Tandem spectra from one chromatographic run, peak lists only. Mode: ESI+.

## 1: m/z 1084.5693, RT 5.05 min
m/z (Th): 201.1190 226.1135 229.1497 300.1856 312.1607 340.1550 425.2422 453.2352 463.2455 566.3159 567.3191 613.3207 681.3803 808.4051 969.9979 970.5002 971.0004 1026.5414 1027.0431 1027.5409 1075.5594 1076.5602
RelativeIntensity: 36 36 51 92 30 100 23 69 45 56 21 22 33 21 66 62 36 21 27 19 38 24

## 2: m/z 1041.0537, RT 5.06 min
m/z (Th): 120.0766 183.1461 211.1395 213.1527 226.1143 226.1492 229.1490 244.1234 298.1709 312.1597 323.1649 340.1553 341.1704 417.1648 425.2424 453.2362 566.3186 681.3862 926.4850 926.9850 927.4916 988.5309
RelativeIntensity: 26 31 26 32 41 25 36 38 44 30 31 100 40 26 28 55 51 28 48 44 27 27

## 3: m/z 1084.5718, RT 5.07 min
m/z (Th): 116.0684 201.1189 226.1142 229.1498 300.1853 312.1603 340.1545 341.1572 425.2394 453.2357 463.2441 566.3172 567.3176 613.3200 681.3779 808.4064 864.4379 969.9963 970.4993 970.9990 1075.5557 1076.5620
RelativeIntensity: 20 44 36 47 86 22 100 17 24 61 39 51 20 23 28 18 19 41 49 25 30 18

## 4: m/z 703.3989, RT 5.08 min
m/z (Th): 86.0950 136.0721 169.1290 173.1250 181.0927 183.1443 197.1241 199.1762 211.1388 227.1699 231.1647 258.1020 292.1219 324.2220 390.2295 405.2047 421.1614 518.2869 534.2427 647.3238 648.3293 683.3816
RelativeIntensity: 56 87 25 20 36 23 21 80 26 71 100 31 74 19 22 19 45 24 24 47 18 17

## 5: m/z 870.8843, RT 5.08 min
m/z (Th): 86.0946 101.0680 120.0780 129.0984 136.0726 169.1297 183.1461 197.1249 211.1416 231.1649 258.1022 292.1220 421.1630 699.7249 700.0581 700.3914 748.7382 749.0804 786.4327 786.7687 787.1097 824.8015
RelativeIntensity: 44 23 74 39 100 52 39 36 35 49 22 36 31 39 45 37 23 26 22 30 22 23

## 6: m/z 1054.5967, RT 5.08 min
m/z (Th): 136.0723 199.1762 211.1396 227.1703 258.1029 292.1232 390.2298 421.1628 441.2975 518.2861 534.2440 619.3301 647.3261 648.3276 730.9371 731.4381 843.4409 939.0164 939.5203 956.5241 995.5593 1054.5968
RelativeIntensity: 19 15 9 28 12 29 14 28 28 19 15 10 54 20 10 9 10 12 10 13 9 100

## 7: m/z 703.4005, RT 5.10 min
m/z (Th): 70.0646 86.0946 136.0725 169.1303 181.0930 183.1441 197.1236 199.1761 211.1390 227.1700 231.1649 258.1013 292.1236 293.1259 390.2313 405.2055 421.1618 518.2852 534.2422 647.3240 648.3282 654.3557
RelativeIntensity: 16 49 100 22 31 21 19 71 22 76 77 28 74 17 22 18 45 19 16 39 16 13

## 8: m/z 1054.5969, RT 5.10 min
m/z (Th): 136.0725 199.1761 211.1388 227.1710 231.1647 258.1022 292.1222 390.2313 407.2567 421.1624 441.2978 518.2863 534.2426 619.3320 647.3252 648.3290 730.9352 843.4425 939.0180 939.5184 956.5250 1054.5979
RelativeIntensity: 22 18 14 32 10 16 34 16 11 36 32 22 17 13 63 22 13 11 12 11 13 100

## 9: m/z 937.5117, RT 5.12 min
m/z (Th): 86.0941 120.0786 136.0719 169.1296 183.1452 197.1242 211.1403 231.1651 292.1237 441.2957 455.2569 583.3091 698.3727 731.4401 746.3931 819.9252 820.4247 876.4659 876.9653 877.4702 933.0067 933.5093
RelativeIntensity: 53 52 94 76 53 70 47 100 48 61 48 92 93 49 60 57 48 79 68 47 73 66

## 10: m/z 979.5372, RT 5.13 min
m/z (Th): 86.0943 120.0772 136.0726 169.1296 183.1460 197.1248 211.1401 226.1144 231.1653 258.1018 292.1224 354.2059 421.1641 441.2970 730.9354 731.4333 818.7515 819.0886 903.9689 904.4668 960.5074 961.0106
RelativeIntensity: 43 48 100 66 37 55 56 29 74 42 45 29 44 65 63 45 34 30 30 42 43 54

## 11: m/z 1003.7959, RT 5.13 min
m/z (Th): 120.0783 136.0723 169.1296 183.1451 197.1237 211.1400 226.1132 231.1650 258.1040 292.1227 421.1617 441.2983 615.8562 673.3586 730.9353 731.4396 850.7706 851.1044 851.4375 878.9615 879.4596 952.9965
RelativeIntensity: 56 87 100 42 87 58 46 90 41 55 40 63 40 33 64 53 48 63 43 34 37 41

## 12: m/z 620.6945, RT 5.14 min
m/z (Th): 86.0944 116.0679 120.0782 199.1759 226.1117 227.0962 245.1226 312.1852 331.9461 342.1724 393.9603 413.9664 415.9629 440.2391 455.2557 455.9781 475.9803 477.9795 539.9937 541.2855 558.0054 583.3099
RelativeIntensity: 9 18 8 9 9 10 9 10 9 17 18 13 10 8 14 17 18 34 100 11 33 14

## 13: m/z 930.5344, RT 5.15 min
m/z (Th): 120.0782 169.1299 183.1438 211.1381 226.1132 227.0982 242.1444 244.1230 298.1700 342.1725 455.2553 456.2599 472.2815 541.2850 555.3139 583.3112 584.3147 666.4016 698.3710 699.3729 767.4510 836.4650
RelativeIntensity: 21 13 14 14 37 32 17 17 12 35 38 14 24 23 13 100 36 12 81 31 27 11

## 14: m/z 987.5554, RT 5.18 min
m/z (Th): 200.1347 226.1132 227.0974 228.1296 242.1452 244.1237 341.2102 342.1730 455.2556 456.2592 472.2814 541.2855 555.3175 583.3110 584.3132 682.3696 698.3718 699.3743 700.3755 881.4872 935.5352 936.5361
RelativeIntensity: 13 21 26 26 12 12 20 23 29 10 15 15 9 91 30 8 100 42 10 17 13 8

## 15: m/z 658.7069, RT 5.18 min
m/z (Th): 86.0941 116.0671 120.0772 183.1432 197.1240 200.1348 211.1392 226.1149 227.0988 228.1295 245.1220 296.1905 341.2090 342.1730 427.2607 440.2402 455.2554 472.2796 523.2789 541.2858 583.3093 584.3051
RelativeIntensity: 16 45 18 13 18 100 18 18 26 56 20 16 24 33 17 14 28 20 19 23 32 16

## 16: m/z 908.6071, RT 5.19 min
m/z (Th): 86.0943 120.0778 136.0720 169.1300 181.0933 183.1450 197.1235 211.1393 226.1137 231.1644 280.1596 292.1203 298.1694 323.1640 453.1976 583.2310 750.3582 750.8600 815.8793 816.3807 889.9122 905.3867
RelativeIntensity: 34 100 71 50 33 46 35 34 37 52 35 33 59 53 47 47 46 35 42 35 33 43

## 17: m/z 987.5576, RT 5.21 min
m/z (Th): 120.0773 136.0729 183.1454 197.1237 226.1126 226.1485 227.0977 228.1295 244.1246 296.1893 298.1721 323.1626 341.2105 342.1735 455.2552 472.2796 541.2868 583.3117 584.3149 698.3703 699.3732 836.4717
RelativeIntensity: 26 19 21 18 35 15 21 24 16 16 17 15 16 24 36 16 21 91 32 100 43 15

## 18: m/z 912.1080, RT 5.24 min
m/z (Th): 86.0947 120.0779 136.0723 169.1294 181.0926 183.1443 197.1237 211.1388 226.1137 226.1499 231.1644 280.1587 292.1218 298.1688 323.1631 453.1957 583.2308 750.3585 750.8610 815.8766 816.3792 905.3882
RelativeIntensity: 31 100 92 50 36 43 41 41 49 40 57 34 40 77 59 44 54 39 33 41 36 46

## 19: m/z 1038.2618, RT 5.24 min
m/z (Th): 120.0774 136.0717 169.1295 183.1455 197.1240 211.1394 231.1648 280.1583 298.1687 323.1647 441.2963 453.1972 583.2333 601.7784 730.9390 750.3609 750.8599 815.8784 816.3777 889.4105 889.9121 905.3889
RelativeIntensity: 85 68 46 61 47 54 62 51 100 77 46 49 60 52 49 58 43 48 43 46 49 65

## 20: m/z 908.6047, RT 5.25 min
m/z (Th): 86.0948 120.0782 136.0723 169.1290 181.0925 183.1449 197.1235 211.1399 226.1140 226.1508 231.1648 280.1594 298.1692 323.1636 441.2943 453.1962 583.2307 750.3636 750.8654 815.8790 889.9120 905.3908
RelativeIntensity: 34 100 82 40 42 42 39 44 50 34 47 36 71 48 26 39 38 34 28 28 28 31

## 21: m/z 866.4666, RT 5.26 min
m/z (Th): 86.0948 120.0776 136.0722 143.1144 169.1300 171.1089 183.1451 197.1243 231.1647 292.1231 483.7343 484.2354 519.2518 519.7535 568.7855 592.7841 604.3016 604.8062 649.3257 677.8339 678.3367 734.3767
RelativeIntensity: 41 46 63 90 55 45 48 41 97 47 89 41 100 52 40 46 98 64 42 51 42 48

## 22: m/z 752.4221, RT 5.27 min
m/z (Th): 86.0948 120.0776 136.0725 169.1296 183.1451 197.1246 211.1397 231.1647 233.1588 234.1629 249.1542 258.1028 261.1544 262.1573 277.1500 292.1230 374.2363 405.2035 421.1622 441.2977 537.2943 711.3789
RelativeIntensity: 31 31 31 16 19 13 18 67 69 12 14 20 100 16 11 26 54 17 17 12 11 13

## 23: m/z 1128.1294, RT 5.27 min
m/z (Th): 233.1599 258.1034 261.1540 292.1227 374.2359 375.2393 405.2042 421.1624 441.2971 509.3008 534.2444 537.2961 665.3510 666.3486 681.3088 794.3904 795.3939 1012.5466 1013.0494 1094.6515 1103.5890 1128.1301
RelativeIntensity: 17 9 46 12 44 9 12 15 29 9 8 13 16 7 8 42 18 9 8 9 8 100

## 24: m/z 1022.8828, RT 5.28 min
m/z (Th): 86.0949 120.0790 136.0720 169.1298 183.1459 197.1241 211.1402 231.1641 280.1613 292.1223 298.1688 323.1653 421.1620 441.2972 480.2322 536.7720 537.2704 593.3131 730.9373 731.4361 803.3925 803.8921
RelativeIntensity: 47 84 100 63 59 72 70 63 49 46 69 45 50 71 52 53 44 48 79 43 68 46

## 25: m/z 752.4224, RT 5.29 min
m/z (Th): 86.0939 120.0783 136.0725 169.1311 183.1442 197.1237 211.1407 231.1644 233.1597 234.1636 249.1543 258.1028 261.1540 262.1570 277.1473 292.1229 374.2352 405.2042 421.1642 441.2979 537.2971 711.3788
RelativeIntensity: 35 30 26 14 16 10 14 69 69 10 14 14 100 17 9 24 42 17 16 13 10 13

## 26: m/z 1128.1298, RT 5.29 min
m/z (Th): 136.0717 211.1383 233.1597 258.1028 261.1537 262.1575 292.1236 374.2361 375.2388 405.2032 421.1629 441.2972 509.3008 534.2425 537.2956 665.3507 794.3915 795.3938 1012.5492 1013.0482 1103.5909 1128.1293
RelativeIntensity: 10 10 24 12 69 13 19 62 13 17 20 38 12 11 17 23 51 21 10 11 10 100

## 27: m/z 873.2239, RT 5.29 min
m/z (Th): 120.0774 136.0720 169.1295 171.1455 183.1451 197.1229 199.1389 211.1409 231.1660 258.1016 292.1233 441.2992 483.7334 484.2344 519.2495 519.7527 592.7842 618.3181 618.8179 619.3201 649.3247 691.8510
RelativeIntensity: 59 67 52 100 57 37 61 48 89 33 39 33 65 40 91 45 42 60 35 34 32 40

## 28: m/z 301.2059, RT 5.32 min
m/z (Th): 83.0587 84.0422 129.0617 130.0467 131.0477 147.0734 155.1392 172.1646
RelativeIntensity: 10 22 17 100 7 13 4 13

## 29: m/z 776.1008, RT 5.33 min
m/z (Th): 86.0950 173.1245 183.1455 197.1234 201.1190 217.1284 226.1138 226.1505 245.1233 296.1909 299.1278 300.1851 340.1552 342.1760 453.2351 455.2555 471.3187 541.2850 566.3196 583.3090 585.3270 613.3216
RelativeIntensity: 28 70 35 43 100 32 32 46 31 46 35 60 70 28 37 30 84 30 24 57 25 28

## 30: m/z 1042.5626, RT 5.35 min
m/z (Th): 116.0675 120.0775 183.1459 197.1249 211.1408 226.1124 227.0980 296.1919 298.1701 312.1855 342.1751 452.2431 455.2554 516.2707 541.2855 542.2910 583.3119 584.3120 698.3718 699.3805 836.4665 935.5386
RelativeIntensity: 13 23 22 14 17 28 32 17 28 20 25 15 30 25 34 13 78 24 100 34 14 18

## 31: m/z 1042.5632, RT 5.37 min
m/z (Th): 70.0636 120.0780 169.1296 197.1247 211.1390 226.1135 231.1632 251.1461 280.1600 298.1701 323.1662 339.1599 342.1731 364.2273 452.2385 455.2584 541.2847 583.3100 698.3750 699.3784 935.5386 936.5516
RelativeIntensity: 20 32 30 24 25 29 22 19 22 46 26 27 25 20 36 25 26 80 100 27 19 20

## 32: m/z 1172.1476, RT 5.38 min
m/z (Th): 197.1256 201.1193 226.1504 227.0977 296.1909 300.1841 312.1824 340.1551 395.2538 453.2350 463.2464 471.3169 489.2290 490.2290 541.2888 566.3173 583.3137 840.4612 840.9642 841.4664 1071.5366 1072.5310
RelativeIntensity: 47 47 36 40 59 100 34 86 35 52 44 44 81 36 78 34 64 54 73 48 56 49

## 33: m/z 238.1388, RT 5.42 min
m/z (Th): 91.0534 94.0606 95.0474 108.0777 109.0614 109.0994 119.0621 119.0831 121.0870 135.1002 136.1092 137.0931 148.0722 149.0779 150.1253 162.0888 178.1188 179.1220 238.1395
RelativeIntensity: 2 1 1 2 7 2 1 5 3 2 25 6 17 5 6 1 100 7 12

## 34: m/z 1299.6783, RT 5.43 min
m/z (Th): 197.1243 199.1030 227.0979 263.1388 296.1896 340.1785 342.1749 395.2570 455.2578 472.2836 489.2280 490.2285 541.2863 583.3119 584.3143 718.3711 718.8734 799.9027 800.4092 922.4885 1071.5393 1072.5399
RelativeIntensity: 15 11 37 14 20 38 15 11 26 14 100 30 20 75 30 11 14 11 11 11 34 15

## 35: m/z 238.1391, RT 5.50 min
m/z (Th): 94.0638 95.0514 108.0780 109.0629 109.0974 119.0837 121.0855 122.0926 135.1010 136.1097 137.0937 148.0722 149.0761 150.1258 162.0866 166.0845 178.1186 179.1222 238.1380
RelativeIntensity: 4 1 2 12 2 5 4 2 3 23 4 19 5 5 3 2 100 10 14

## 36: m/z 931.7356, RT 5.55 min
m/z (Th): 86.0944 116.0683 120.0787 136.0722 173.1241 183.1462 197.1235 201.1191 226.1138 227.0988 298.1670 300.1854 340.1547 342.1733 453.2379 455.2545 463.2462 583.3116 584.3115 613.3206 698.3732 699.3766
RelativeIntensity: 18 46 26 25 37 21 22 85 45 34 18 100 30 40 21 40 29 53 22 20 47 20

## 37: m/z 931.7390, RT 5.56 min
m/z (Th): 86.0949 116.0685 120.0788 136.0728 169.1308 173.1248 183.1446 197.1249 201.1196 226.1145 227.0993 231.1655 296.1917 298.1721 300.1876 340.1546 342.1728 453.2370 455.2542 583.3152 613.3232 698.3722
RelativeIntensity: 33 59 36 47 32 50 49 34 98 56 35 29 27 26 100 35 40 33 39 51 31 53

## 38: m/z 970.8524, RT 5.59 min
m/z (Th): 136.0717 169.1295 183.1454 197.1248 211.1403 219.0759 231.1660 247.0672 258.1039 292.1246 310.2074 339.1962 344.1225 410.2339 421.1644 441.2978 557.2991 585.2573 656.2902 670.3796 730.9392 916.4440
RelativeIntensity: 69 71 64 62 48 57 100 34 42 34 33 88 40 34 31 44 27 30 36 37 43 32

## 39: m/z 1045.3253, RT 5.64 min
m/z (Th): 116.0678 120.0774 169.1289 183.1457 197.1245 199.1406 211.1407 226.1137 227.0979 296.1883 342.1727 453.2376 455.2579 541.2874 566.3137 583.3127 584.3149 657.3420 698.3733 699.3750 791.4869 935.5366
RelativeIntensity: 22 27 21 39 27 34 23 51 26 24 33 31 47 27 33 100 30 24 85 28 22 30

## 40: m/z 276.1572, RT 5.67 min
m/z (Th): 61.0113 74.0593 102.0536 104.0207 104.0505 105.0515 109.1002 120.0636 127.1073 133.0288 134.0327 149.0093 150.0553 151.0564 152.1393 182.1498 219.0864 228.1543 229.1557 237.0963
RelativeIntensity: 4 4 31 3 80 6 4 10 6 100 4 3 85 3 18 22 5 28 6 7

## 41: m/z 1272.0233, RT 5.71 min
m/z (Th): 116.0689 226.1159 227.0987 244.1272 296.1923 340.1569 342.1771 346.1689 383.2206 411.2166 412.2221 455.2537 541.2864 574.2747 575.2731 583.3123 584.3161 613.3220 698.3752 699.3754 797.4421 935.5364
RelativeIntensity: 10 17 14 18 13 12 10 11 24 70 15 27 17 38 12 57 20 25 100 45 12 18

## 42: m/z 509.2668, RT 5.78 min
m/z (Th): 72.0796 120.0791 136.0726 137.0760 138.0801 171.1464 174.1242 199.1416 213.1177 219.1446 220.1480 235.1383 238.1290 247.1395 248.1432 263.1350 283.1376 284.1431 311.1346 312.1392 337.1859
RelativeIntensity: 6 51 100 14 5 25 5 13 8 58 13 28 4 33 7 20 54 12 27 5 4

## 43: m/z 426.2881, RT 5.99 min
m/z (Th): 70.0646 127.0848 155.0797 155.1386 169.1295 212.1609 215.1349 216.1348 272.1558
RelativeIntensity: 14 8 4 6 7 3 100 14 3

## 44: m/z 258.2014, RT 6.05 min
m/z (Th): 86.0953 87.0984 109.0994 127.1099 130.9961 132.0991 133.1045 149.0110
RelativeIntensity: 100 5 8 12 6 65 5 5

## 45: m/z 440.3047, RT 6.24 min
m/z (Th): 70.0653 127.0815 155.0784 155.1420 183.1467 212.1627 229.1509 230.1507
RelativeIntensity: 11 8 5 10 11 4 100 11

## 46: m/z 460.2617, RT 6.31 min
m/z (Th): 85.0289 107.0842 119.0832 120.0837 129.0519 135.0535 135.0783 136.0850 147.0609 199.1113 281.1344 415.1999
RelativeIntensity: 4 15 100 9 5 5 48 5 4 3 7 8

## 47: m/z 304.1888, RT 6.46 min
m/z (Th): 61.0118 81.0714 85.1006 87.0198 95.0825 102.0535 104.0508 105.0525 131.0035 133.0296 134.0349 135.0226 150.0560 151.0573 152.0522 155.1401 180.1713 210.1814 256.1869 257.1909 284.2906 302.3000
RelativeIntensity: 5 3 3 3 3 14 75 3 4 95 6 4 100 8 6 9 13 19 40 5 3 5

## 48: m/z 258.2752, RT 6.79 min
m/z (Th): 130.9981 149.0090 167.0211 240.2635 258.2755
RelativeIntensity: 16 14 10 36 100

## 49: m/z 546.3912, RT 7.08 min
m/z (Th): 89.0597 133.0833 134.0929 147.0821 177.1081 221.1341 247.2001 273.2136
RelativeIntensity: 37 100 9 13 47 10 16 26

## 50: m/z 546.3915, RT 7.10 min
m/z (Th): 89.0578 133.0839 134.0881 177.1067 178.1125 209.1150 273.2186 297.1656
RelativeIntensity: 35 100 15 31 10 6 10 7

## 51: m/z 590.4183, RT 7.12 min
m/z (Th): 87.0436 89.0585 131.0677 133.0838 134.0869 147.0769 149.0938 175.0928 177.1098 178.1120 194.1236 209.1130 213.1206 221.1377 273.2200 297.1607 335.2526 379.2806 588.3961
RelativeIntensity: 7 40 6 100 5 11 5 8 51 6 6 16 10 13 9 4 9 6 4

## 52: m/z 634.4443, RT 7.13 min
m/z (Th): 87.0431 89.0588 131.0696 133.0834 134.0872 147.0777 175.0917 177.1094 209.1146 221.1363 253.1385 273.2193 297.1634 309.1851 335.2559 379.2808 617.4106
RelativeIntensity: 7 42 11 100 12 11 6 48 17 10 6 9 7 6 9 7 6

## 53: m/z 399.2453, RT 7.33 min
m/z (Th): 119.0844 121.0675 271.1488 283.2593 284.2679
RelativeIntensity: 10 13 5 100 10

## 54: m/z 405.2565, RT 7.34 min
m/z (Th): 283.2118 283.2598 284.2633 285.2710 293.1304 402.3535 405.2560
RelativeIntensity: 2 55 12 2 3 2 100

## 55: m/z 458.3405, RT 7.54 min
m/z (Th): 89.0593 121.0638 127.0339 133.0845 165.0910 186.0796 209.1165 247.2057 315.1745 316.1793 337.1721 378.1863 441.3210
RelativeIntensity: 41 65 30 71 63 32 43 100 93 29 31 26 28

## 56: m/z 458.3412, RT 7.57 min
m/z (Th): 89.0574 121.0644 133.0841 147.0791 163.1064 165.0904 177.1102 209.1130 227.1263 247.2028 248.2076 271.1494 291.2281 292.2307 315.1785 337.1613 377.1896 441.3207
RelativeIntensity: 16 96 60 23 16 76 19 32 17 100 24 17 41 18 69 13 14 18

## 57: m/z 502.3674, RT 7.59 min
m/z (Th): 89.0582 121.0636 133.0837 147.0779 163.1103 165.0881 166.0916 177.1084 209.1148 247.2023 248.2058 253.1383 271.1513 291.2280 292.2317 335.2529 359.1996 360.1988 361.2073 381.1820 485.3403 486.3391
RelativeIntensity: 21 61 42 20 9 51 9 21 11 100 25 7 8 65 10 6 37 14 6 6 23 6

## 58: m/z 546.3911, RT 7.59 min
m/z (Th): 89.0587 121.0631 133.0831 135.0776 147.0792 163.1094 165.0879 177.1100 209.1150 221.1351 247.2016 248.2071 291.2272 292.2294 315.1764 335.2509 359.2029 403.2261 404.2293 529.3652 530.3724 546.3904
RelativeIntensity: 27 52 77 8 16 8 53 28 24 6 90 26 100 23 8 8 6 48 10 32 8 14

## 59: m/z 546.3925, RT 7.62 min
m/z (Th): 85.0999 89.0587 121.0625 133.0834 134.0884 147.0785 163.1094 165.0885 166.0909 177.1097 209.1139 221.1368 247.2020 248.2067 291.2271 292.2299 315.1761 335.2537 403.2270 529.3671 530.3732 546.3901
RelativeIntensity: 12 34 40 80 7 18 9 36 6 28 21 7 100 18 99 20 7 11 30 28 6 6

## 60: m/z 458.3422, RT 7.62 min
m/z (Th): 89.0579 121.0625 122.0654 133.0829 147.0770 149.0932 156.0717 163.1089 165.0880 166.0920 177.1102 186.0853 199.0901 209.1132 247.2025 248.2057 291.2281 292.2336 315.1754 316.1798 337.1569 441.3148
RelativeIntensity: 20 100 7 50 19 9 14 16 73 7 17 10 8 23 96 19 46 12 74 18 14 8

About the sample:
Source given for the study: food metagenome
Acquired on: maXis
Sample: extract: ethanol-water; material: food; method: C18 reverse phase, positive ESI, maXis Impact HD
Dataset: GFOP - Food - Plate1-26;28
